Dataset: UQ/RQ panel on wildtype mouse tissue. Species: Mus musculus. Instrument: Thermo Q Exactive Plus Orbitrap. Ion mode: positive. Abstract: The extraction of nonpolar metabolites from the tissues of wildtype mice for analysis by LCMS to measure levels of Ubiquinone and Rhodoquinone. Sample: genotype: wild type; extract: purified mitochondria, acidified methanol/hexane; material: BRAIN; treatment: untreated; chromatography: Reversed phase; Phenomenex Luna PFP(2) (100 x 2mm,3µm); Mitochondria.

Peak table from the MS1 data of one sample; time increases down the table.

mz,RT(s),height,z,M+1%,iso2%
900.560,71,4.2e4,-,-,-
735.846,71,7.5e4,-,-,-
928.596,71,4.6e4,-,-,-
658.510,71,4.2e4,-,-,-
889.573,71,8.7e4,-,-,-
851.522,71,4.6e4,-,-,-
814.668,71,9.7e4,-,-,-
881.507,71,4.7e4,-,-,-
882.508,71,4.7e4,-,-,-
850.552,72,7.9e4,-,-,-
829.547,72,4.9e4,-,-,-
726.543,72,9.2e4,-,-,-
773.555,72,4.6e4,-,-,-
818.534,72,7.8e4,-,-,-
824.609,72,6.0e4,-,-,-
881.516,72,4.5e4,-,-,-
749.531,72,4.1e4,-,-,-
620.437,72,4.4e4,-,-,-
773.570,73,6.2e4,-,-,-
849.552,73,4.3e4,-,-,-
891.466,73,4.3e4,-,-,-
844.538,73,1.0e5,-,-,-
820.584,73,9.6e4,-,-,-
862.516,73,7.2e4,-,-,-
853.500,73,4.5e4,-,-,-
615.483,73,4.1e4,-,-,-
818.551,73,6.7e4,-,-,-
868.481,73,6.2e4,-,-,-
803.562,73,5.6e4,-,-,-
878.536,73,5.0e4,-,-,-
889.581,73,9.4e4,-,-,-
890.457,73,5.6e4,-,-,-
614.484,73,7.8e4,-,-,-
749.549,73,6.7e4,-,-,-
797.589,73,9.6e4,-,-,-
850.540,74,7.2e4,-,-,-
849.553,74,6.4e4,-,-,-
749.575,74,5.2e4,-,-,-
765.613,74,4.1e4,-,-,-
814.667,74,1.1e5,-,-,-
824.618,74,5.3e4,-,-,-
765.524,74,5.5e4,-,-,-
881.518,74,5.7e4,-,-,-
828.535,74,5.3e4,-,-,-
780.051,74,4.2e4,-,-,-
842.577,74,4.2e4,-,-,-
750.541,74,1.3e5,-,-,-
892.495,74,5.1e4,-,-,-
831.500,75,4.9e4,-,-,-
854.557,75,4.3e4,-,-,-
868.496,75,5.3e4,-,-,-
878.527,75,4.9e4,-,-,-
822.533,75,6.5e4,-,-,-
687.200,75,4.7e4,-,-,-
845.532,75,6.7e4,-,-,-
928.595,75,4.7e4,-,-,-
748.583,76,1.5e5,-,-,-
863.510,76,5.6e4,-,-,-
850.563,76,8.8e4,-,-,-
851.537,76,5.6e4,-,-,-
817.547,76,5.6e4,-,-,-
853.494,76,5.1e4,-,-,-
742.539,76,4.5e4,-,-,-
822.549,76,7.0e4,-,-,-
810.915,76,6.8e4,-,-,-
805.562,76,6.2e4,-,-,-
765.614,76,4.8e4,-,-,-
741.523,76,4.8e4,-,-,-
772.570,77,1.2e5,-,-,-
886.538,77,7.8e4,-,-,-
775.036,77,4.1e4,-,-,-
834.257,77,4.5e4,-,-,-
861.507,77,9.1e4,-,-,-
761.039,77,5.4e4,-,-,-
878.531,77,5.0e4,-,-,-
772.579,77,1.4e5,-,-,-
748.582,77,1.6e5,-,-,-
749.576,77,5.7e4,-,-,-
768.265,77,4.9e4,-,-,-
818.536,77,7.6e4,-,-,-
912.553,77,4.8e4,-,-,-
900.559,77,5.2e4,-,-,-
851.540,77,4.8e4,-,-,-
772.074,77,4.6e4,-,-,-
862.528,78,6.2e4,-,-,-
842.557,78,4.3e4,-,-,-
850.559,78,9.7e4,-,-,-
780.052,78,4.8e4,-,-,-
868.490,78,6.5e4,-,-,-
875.729,78,5.6e4,-,-,-
845.536,78,6.5e4,-,-,-
742.542,78,4.1e4,-,-,-
767.545,78,1.2e5,-,-,-
824.608,78,6.0e4,-,-,-
918.538,78,4.7e4,-,-,-
903.578,78,4.9e4,-,-,-
735.784,79,4.3e4,-,-,-
823.543,79,4.3e4,-,-,-
860.507,79,1.6e5,-,-,-
824.624,79,6.5e4,-,-,-
875.494,79,6.0e4,-,-,-
748.582,79,1.6e5,-,-,-
760.810,79,1.5e5,-,-,-
878.539,79,5.5e4,-,-,-
892.492,79,4.7e4,-,-,-
654.552,79,4.5e4,-,-,-
788.045,79,6.0e4,-,-,-
849.556,79,4.8e4,-,-,-
804.568,79,1.2e5,-,-,-
738.581,79,8.6e4,-,-,-
861.630,79,7.9e4,-,-,-
881.511,79,5.2e4,-,-,-
735.846,79,7.4e4,-,-,-
759.068,79,4.3e4,-,-,-
805.565,79,6.0e4,-,-,-
890.456,80,5.3e4,-,-,-
822.547,80,8.8e4,-,-,-
877.547,80,7.3e4,-,-,-
830.558,80,6.4e4,-,-,-
749.547,80,6.4e4,-,-,-
816.547,80,9.5e4,-,-,-
818.542,80,6.6e4,-,-,-
823.542,80,4.2e4,-,-,-
863.513,80,5.0e4,-,-,-
817.554,81,4.3e4,-,-,-
738.576,81,7.3e4,-,-,-
810.913,81,6.3e4,-,-,-
824.618,81,4.7e4,-,-,-
828.536,81,5.0e4,-,-,-
907.600,81,4.6e4,-,-,-
803.556,81,4.3e4,-,-,-
834.256,81,4.0e4,-,-,-
903.571,81,4.8e4,-,-,-
820.561,81,6.2e4,-,-,-
828.546,82,6.0e4,-,-,-
878.542,82,5.3e4,-,-,-
780.052,82,5.0e4,-,-,-
818.535,82,4.8e4,-,-,-
742.533,82,4.4e4,-,-,-
891.463,82,4.1e4,-,-,-
854.557,82,4.4e4,-,-,-
761.039,82,5.5e4,-,-,-
738.580,82,8.4e4,-,-,-
676.527,82,7.7e4,-,-,-
880.516,82,7.2e4,-,-,-
890.470,82,5.3e4,-,-,-
775.532,82,1.5e5,-,-,-
750.541,82,1.3e5,-,-,-
848.559,82,1.0e5,-,-,-
868.498,82,5.6e4,-,-,-
768.265,82,5.1e4,-,-,-
842.569,82,5.6e4,-,-,-
735.788,82,5.3e4,-,-,-
860.487,83,1.6e5,-,-,-
925.512,83,6.1e4,-,-,-
882.507,83,4.4e4,-,-,-
773.553,83,4.4e4,-,-,-
890.454,83,4.3e4,-,-,-
875.499,83,4.2e4,-,-,-
803.555,83,4.7e4,-,-,-
928.587,83,4.8e4,-,-,-
892.499,83,5.8e4,-,-,-
874.495,83,9.0e4,-,-,-
860.511,83,1.6e5,-,-,-
749.590,83,7.7e4,-,-,-
829.555,83,4.4e4,-,-,-
875.484,83,4.3e4,-,-,-
604.535,84,1.1e5,-,-,-
735.846,84,7.3e4,-,-,-
830.556,84,6.5e4,-,-,-
716.553,84,5.8e4,-,-,-
814.668,84,1.1e5,-,-,-
818.552,84,6.5e4,-,-,-
918.540,84,5.4e4,-,-,-
772.071,84,5.3e4,-,-,-
761.039,84,5.1e4,-,-,-
863.522,84,4.9e4,-,-,-
892.489,84,4.8e4,-,-,-
765.610,84,4.5e4,-,-,-
822.548,84,9.1e4,-,-,-
868.478,84,4.4e4,-,-,-
820.584,84,7.7e4,-,-,-
861.634,84,5.4e4,-,-,-
868.495,84,4.9e4,-,-,-
928.599,84,4.2e4,-,-,-
850.556,85,1.0e5,-,-,-
735.846,85,6.9e4,-,-,-
890.460,85,5.6e4,-,-,-
878.535,85,5.0e4,-,-,-
655.563,85,4.2e4,-,-,-
834.256,85,4.1e4,-,-,-
824.609,85,6.3e4,-,-,-
692.521,85,4.1e4,-,-,-
878.546,85,5.2e4,-,-,-
761.039,85,5.2e4,-,-,-
907.605,85,4.4e4,-,-,-
750.534,85,1.4e5,-,-,-
844.540,85,1.1e5,-,-,-
749.547,85,6.7e4,-,-,-
892.504,85,5.0e4,-,-,-
890.450,86,4.6e4,-,-,-
842.569,86,4.4e4,-,-,-
810.915,86,6.3e4,-,-,-
817.550,86,5.0e4,-,-,-
863.510,86,4.8e4,-,-,-
868.487,86,4.5e4,1,75,-
850.560,86,9.8e4,-,-,-
818.537,86,8.3e4,-,-,-
880.513,86,6.9e4,-,-,-
828.540,86,6.3e4,-,-,-
860.631,86,9.1e4,-,-,-
861.489,86,8.2e4,-,-,-
903.570,86,4.8e4,-,-,-
814.688,86,9.2e4,-,-,-
822.548,86,8.5e4,-,-,-
820.587,87,7.2e4,-,-,-
861.511,87,8.6e4,-,-,-
881.512,87,5.1e4,-,-,-
852.505,87,7.7e4,-,-,-
788.046,87,6.0e4,-,-,-
853.497,87,5.7e4,-,-,-
842.559,87,5.1e4,-,-,-
672.526,87,6.0e4,-,-,-
860.487,87,1.6e5,-,-,-
725.529,87,6.8e4,-,-,-
735.846,87,7.5e4,-,-,-
749.588,87,5.6e4,-,-,-
780.052,87,4.8e4,-,-,-
773.568,88,5.5e4,-,-,-
803.560,88,5.7e4,-,-,-
767.050,88,5.3e4,-,-,-
824.609,88,5.9e4,-,-,-
868.500,88,5.4e4,-,-,-
863.517,88,5.2e4,-,-,-
772.073,88,4.2e4,-,-,-
850.554,88,9.7e4,-,-,-
941.486,88,5.4e4,-,-,-
849.546,88,5.2e4,-,-,-
821.568,88,4.8e4,-,-,-
890.451,89,4.5e4,-,-,-
797.590,89,1.2e5,-,-,-
830.557,89,6.7e4,-,-,-
748.582,89,1.6e5,-,-,-
911.552,89,9.1e4,-,-,-
814.689,89,1.1e5,-,-,-
850.559,89,9.5e4,-,-,-
844.543,89,9.7e4,-,-,-
918.539,89,5.5e4,-,-,-
654.552,89,4.2e4,-,-,-
875.730,90,6.2e4,-,-,-
878.536,90,5.3e4,-,-,-
851.544,90,4.8e4,-,-,-
749.580,90,6.3e4,-,-,-
775.037,90,4.2e4,-,-,-
842.571,90,5.3e4,-,-,-
775.553,90,1.2e5,-,-,-
820.583,90,9.6e4,-,-,-
848.556,90,7.7e4,1,65,-
832.241,90,5.4e4,-,-,-
864.524,90,4.3e4,-,-,-
605.542,91,1.0e5,-,-,-
823.544,91,4.9e4,-,-,-
761.958,91,4.4e4,-,-,-
852.500,91,8.3e4,-,-,-
828.539,91,6.3e4,-,-,-
765.527,91,4.5e4,-,-,-
741.523,91,4.1e4,-,-,-
750.540,91,1.5e5,-,-,-
886.548,91,8.9e4,-,-,-
868.508,91,5.7e4,-,-,-
912.549,91,5.7e4,-,-,-
892.492,91,5.5e4,-,-,-
821.585,91,4.6e4,-,-,-
600.506,91,4.3e4,-,-,-
830.559,91,6.7e4,-,-,-
848.561,91,1.0e5,-,-,-
878.545,91,5.5e4,-,-,-
775.532,91,1.5e5,-,-,-
768.265,91,4.5e4,-,-,-
735.846,92,7.5e4,-,-,-
772.579,92,1.3e5,-,-,-
684.205,92,1.2e5,-,-,-
863.521,92,5.5e4,-,-,-
900.559,92,4.8e4,-,-,-
824.606,92,6.5e4,-,-,-
761.039,93,5.2e4,-,-,-
765.520,93,4.3e4,-,-,-
860.631,93,8.0e4,-,-,-
890.454,93,5.0e4,-,-,-
853.498,93,4.3e4,-,-,-
860.512,93,1.4e5,-,-,-
637.554,93,8.1e4,-,-,-
810.914,93,6.2e4,-,-,-
824.621,93,4.5e4,-,-,-
874.726,94,7.2e4,-,-,-
828.539,94,5.5e4,-,-,-
892.510,94,4.7e4,-,-,-
804.574,94,9.6e4,-,-,-
863.521,94,5.7e4,-,-,-
735.846,94,7.2e4,-,-,-
814.668,94,1.0e5,-,-,-
761.818,94,9.8e4,-,-,-
862.529,94,6.8e4,-,-,-
821.582,94,5.1e4,-,-,-
882.511,94,4.7e4,-,-,-
784.043,94,4.0e4,-,-,-
814.690,94,9.1e4,-,-,-
860.632,94,8.1e4,-,-,-
820.593,94,7.3e4,-,-,-
860.512,95,1.3e5,-,-,-
874.716,95,7.8e4,-,-,-
773.552,95,5.3e4,-,-,-
928.593,95,5.2e4,-,-,-
822.546,95,9.4e4,-,-,-
912.554,95,5.6e4,-,-,-
735.786,95,5.3e4,-,-,-
907.599,95,5.2e4,-,-,-
802.567,95,8.8e4,-,-,-
842.573,95,4.1e4,-,-,-
868.499,95,5.8e4,-,-,-
830.554,95,6.0e4,-,-,-
878.546,95,4.9e4,-,-,-
818.538,95,6.3e4,-,-,-
749.592,95,6.1e4,-,-,-
823.541,95,5.0e4,-,-,-
623.503,95,4.5e4,-,-,-
941.490,95,4.2e4,-,-,-
889.578,96,1.2e5,-,-,-
829.553,96,5.0e4,-,-,-
721.557,96,8.7e4,-,-,-
864.530,96,4.5e4,-,-,-
804.567,96,1.0e5,-,-,-
636.541,96,5.3e4,-,-,-
821.576,96,5.1e4,-,-,-
918.542,96,4.5e4,-,-,-
880.513,96,7.1e4,-,-,-
830.568,96,4.4e4,-,-,-
611.540,97,1.1e5,-,-,-
820.583,97,9.6e4,-,-,-
851.539,97,5.5e4,-,-,-
824.608,97,6.4e4,-,-,-
868.510,97,4.6e4,-,-,-
882.510,97,4.4e4,-,-,-
788.045,97,6.3e4,-,-,-
849.552,97,5.6e4,-,-,-
655.563,97,5.2e4,-,-,-
928.596,97,5.6e4,-,-,-
842.565,97,5.0e4,-,-,-
780.052,97,5.1e4,-,-,-
765.611,97,4.5e4,-,-,-
868.486,97,4.2e4,-,-,-
751.548,97,7.4e4,-,-,-
864.516,97,5.9e4,-,-,-
773.553,97,5.4e4,-,-,-
805.570,98,4.7e4,-,-,-
848.549,98,6.6e4,-,-,-
842.574,98,5.4e4,-,-,-
850.560,98,1.1e5,-,-,-
892.492,98,4.5e4,-,-,-
692.522,99,5.0e4,-,-,-
893.468,99,4.9e4,-,-,-
868.501,99,5.8e4,-,-,-
821.566,99,5.4e4,-,-,-
773.566,99,4.8e4,-,-,-
761.958,99,4.4e4,-,-,-
910.535,99,1.0e5,-,-,-
822.548,99,8.0e4,-,-,-
612.541,99,5.3e4,-,-,-
918.539,99,4.7e4,-,-,-
824.619,99,5.8e4,-,-,-
802.565,99,8.9e4,-,-,-
773.551,99,4.6e4,-,-,-
912.544,100,5.1e4,-,-,-
759.067,100,4.6e4,-,-,-
814.686,100,1.0e5,-,-,-
797.588,100,1.0e5,-,-,-
824.611,100,5.8e4,-,-,-
928.591,100,4.7e4,-,-,-
765.522,100,4.3e4,-,-,-
775.533,100,1.3e5,-,-,-
900.559,100,4.6e4,1,72,-
735.783,100,4.2e4,-,-,-
775.037,101,4.5e4,-,-,-
861.492,101,1.0e5,-,-,-
941.486,101,4.7e4,-,-,-
823.550,101,4.5e4,-,-,-
784.042,101,4.5e4,-,-,-
767.052,101,4.9e4,-,-,-
775.538,101,1.5e5,-,-,-
878.544,101,5.0e4,-,-,-
851.540,101,5.3e4,-,-,-
817.547,101,4.9e4,-,-,-
773.569,102,5.1e4,-,-,-
882.509,102,4.7e4,-,-,-
773.556,102,6.1e4,-,-,-
772.581,102,1.3e5,-,-,-
862.521,102,9.3e4,-,-,-
738.578,102,6.6e4,-,-,-
749.581,102,6.6e4,-,-,-
890.461,102,6.0e4,-,-,-
